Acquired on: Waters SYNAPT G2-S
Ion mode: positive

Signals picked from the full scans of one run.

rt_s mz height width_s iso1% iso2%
653 212.091 3.3e2 23 - -
653 237.155 2.3e2 8 - -
653 196.877 2.0e2 12 - -
654 294.172 1.6e2 13 - -
655 759.225 4.4e2 17 - -
655 230.137 2.2e2 9 - -
655 118.087 1.9e2 13 - -
655 256.080 1.6e2 10 - -
655 164.089 1.5e2 9 - -
656 487.155 3.9e2 28 - -
656 729.289 2.1e2 53 - -
656 300.114 1.6e2 10 - -
657 175.133 1.6e2 33 - -
658 136.061 4.1e2 59 - -
658 268.300 1.9e2 29 - -
658 255.130 1.8e2 5 - -
658 240.912 1.5e2 9 - -
659 324.926 2.1e2 22 - -
660 180.103 1.5e2 32 - -
661 256.118 2.6e2 7 - -
661 228.087 2.4e2 16 - -
661 187.125 2.0e2 26 - -
663 686.199 3.6e2 13 - -
663 230.140 2.4e2 18 - -
663 309.164 2.2e2 15 - -
663 206.044 2.0e2 52 - -
663 259.116 1.5e2 6 - -
663 154.085 1.4e2 27 - -
664 834.234 4.1e2 18 - -
664 169.133 2.8e2 15 - -
664 346.307 2.6e2 14 - -
664 182.987 2.5e2 26 - -
664 693.178 1.8e2 25 - -
664 226.142 1.8e2 21 - -
664 326.377 1.6e2 25 - -
664 247.166 1.5e2 11 - -
665 385.151 3.1e2 9 - -
665 284.131 2.0e2 49 - -
665 300.114 1.4e2 13 - -
667 362.366 3.6e2 10 - -
667 459.195 3.3e2 23 - -
667 300.111 2.4e2 14 - -
667 835.239 1.6e2 18 - -
667 275.024 1.4e2 15 - -
668 686.207 2.7e2 11 - -
668 150.111 1.8e2 8 - -
668 180.987 1.5e2 9 - -
669 381.146 3.6e2 19 - -
669 643.253 2.5e2 16 - -
669 316.086 2.4e2 27 - -
669 118.086 2.3e2 23 - -
669 256.081 2.0e2 7 - -
669 176.961 1.6e2 24 - -
670 833.231 2.5e2 5 - -
670 236.927 2.2e2 27 - -
670 459.474 1.8e2 42 - -
670 515.542 1.7e2 8 - -
671 227.109 4.3e2 17 - -
671 171.149 2.8e2 26 - -
671 130.087 2.7e2 6 - -
671 212.851 1.6e2 11 - -
672 557.219 2.4e2 21 - -
672 184.060 1.8e2 30 - -
673 751.237 2.9e2 6 - -
674 187.126 1.9e2 6 - -
674 125.070 1.7e2 9 - -
675 168.047 2.4e2 18 - -
675 687.194 2.2e2 28 - -
675 234.180 2.0e2 19 - -
675 175.119 1.6e2 37 - -
675 279.133 1.6e2 18 - -
676 240.232 3.6e2 40 - -
676 710.206 2.0e2 16 - -
676 164.091 1.8e2 33 - -
676 831.297 1.8e2 18 - -
676 643.260 1.7e2 14 - -
676 294.171 1.6e2 23 - -
676 752.233 1.6e2 25 - -
677 375.097 2.6e2 18 - -
677 234.907 2.5e2 24 - -
677 411.099 2.2e2 15 - -
677 154.085 1.7e2 5 - -
677 173.080 1.6e2 14 - -
677 139.122 1.6e2 18 - -
679 158.952 2.9e2 9 - -
680 487.508 1.4e2 16 - -
681 280.096 2.0e2 51 - -
681 486.495 1.9e2 11 - -
681 362.370 1.7e2 11 - -
681 534.251 1.6e2 11 - -
682 228.088 3.3e2 18 - -
682 376.353 1.5e2 14 - -
683 685.205 2.8e2 7 - -
683 638.299 2.4e2 14 - -
684 573.196 2.4e2 10 - -
684 180.903 1.5e2 7 - -
684 354.866 1.4e2 17 - -
686 125.025 4.1e2 19 - -
686 237.152 2.5e2 26 - -
686 402.122 2.2e2 11 - -
686 284.132 1.6e2 16 - -
686 340.903 1.6e2 7 - -
686 314.141 1.5e2 10 - -
687 471.184 3.2e2 6 - -
687 411.104 2.9e2 23 - -
687 659.226 2.6e2 31 - -
687 487.504 2.2e2 21 - -
687 130.086 2.1e2 10 - -
687 317.081 1.9e2 13 - -
687 429.239 1.4e2 6 - -
688 557.214 2.4e2 25 - -
688 831.298 1.9e2 12 - -
688 189.113 1.4e2 15 - -
689 166.085 1.6e2 10 - -
690 326.375 1.6e2 18 - -
690 332.885 1.5e2 11 - -
692 136.062 2.8e2 8 - -
693 758.207 2.2e2 8 - -
694 458.471 4.7e2 12 - -
694 459.196 3.9e2 5 - -
694 241.270 2.4e2 29 - -
694 275.105 2.2e2 8 - -
694 363.164 1.5e2 10 - -
695 573.192 3.6e2 6 - -
695 209.154 1.7e2 9 - -
695 140.002 1.7e2 58 - -
696 335.339 2.3e2 31 - -
696 256.116 1.8e2 42 - -
696 133.064 1.7e2 7 - -
697 227.110 3.8e2 30 - -
697 832.243 2.8e2 11 - -
698 142.033 3.0e2 4 - -
698 557.218 2.9e2 28 - -
698 234.907 2.8e2 7 - -
698 240.229 1.8e2 15 - -
699 228.087 3.6e2 8 - -
699 326.378 2.4e2 5 - -
699 710.200 2.2e2 18 - -
699 236.928 1.6e2 18 - -
700 834.238 2.5e2 32 - -
700 280.964 1.9e2 18 - -
701 194.151 1.8e2 9 - -
701 242.103 1.4e2 29 - -
702 316.907 3.2e2 14 - -
702 259.116 1.6e2 5 - -
704 187.126 2.1e2 36 - -
704 831.304 2.1e2 14 - -
704 165.114 2.0e2 13 - -
705 514.532 4.1e2 25 - -
705 751.233 2.3e2 19 - -
705 103.075 2.0e2 18 - -
705 179.990 1.9e2 5 - -
705 534.250 1.6e2 11 - -
705 729.290 1.6e2 10 - -
707 832.236 4.6e2 27 - -
707 253.155 2.0e2 17 - -
708 227.112 2.4e2 9 - -
708 268.299 2.4e2 17 - -
708 150.113 2.0e2 10 - -
708 138.964 1.7e2 38 - -
709 306.309 2.8e2 7 - -
709 129.102 2.4e2 9 - -
709 120.953 2.4e2 26 - -
709 154.086 2.0e2 7 - -
710 381.146 3.2e2 17 - -
711 255.133 3.4e2 15 - -
711 316.087 2.7e2 23 - -
712 175.118 2.1e2 13 - -
712 317.081 1.9e2 13 - -
712 209.153 1.9e2 25 - -
713 685.201 3.8e2 18 - -
713 471.181 3.4e2 11 - -
713 810.372 2.9e2 13 - -
713 228.089 2.8e2 15 - -
713 277.124 1.6e2 12 - -
713 459.475 1.4e2 7 - -
713 199.179 1.4e2 19 - -
714 138.055 2.5e2 8 - -
714 761.217 2.3e2 9 - -
717 413.265 2.3e2 10 - -
718 471.183 3.3e2 6 - -
718 402.122 2.1e2 19 - -
718 163.978 1.7e2 6 - -
719 359.123 3.8e2 5 - -
720 180.986 2.6e2 16 - -
723 234.907 2.8e2 11 - -
723 181.976 2.8e2 4 - -
723 659.229 2.6e2 31 - -
726 116.045 4.6e2 5 - -
728 117.916 4.9e2 15 - -
728 226.180 3.6e2 17 - -
730 116.870 4.4e2 8 - -
730 182.486 3.7e2 13 - -
730 116.488 3.1e2 7 - -
731 118.385 4.9e2 10 - -
731 117.869 4.5e2 9 - -
731 115.541 4.1e2 12 - -
732 117.934 4.5e2 15 - -
732 183.054 3.8e2 5 - -
733 116.314 4.9e2 7 - -
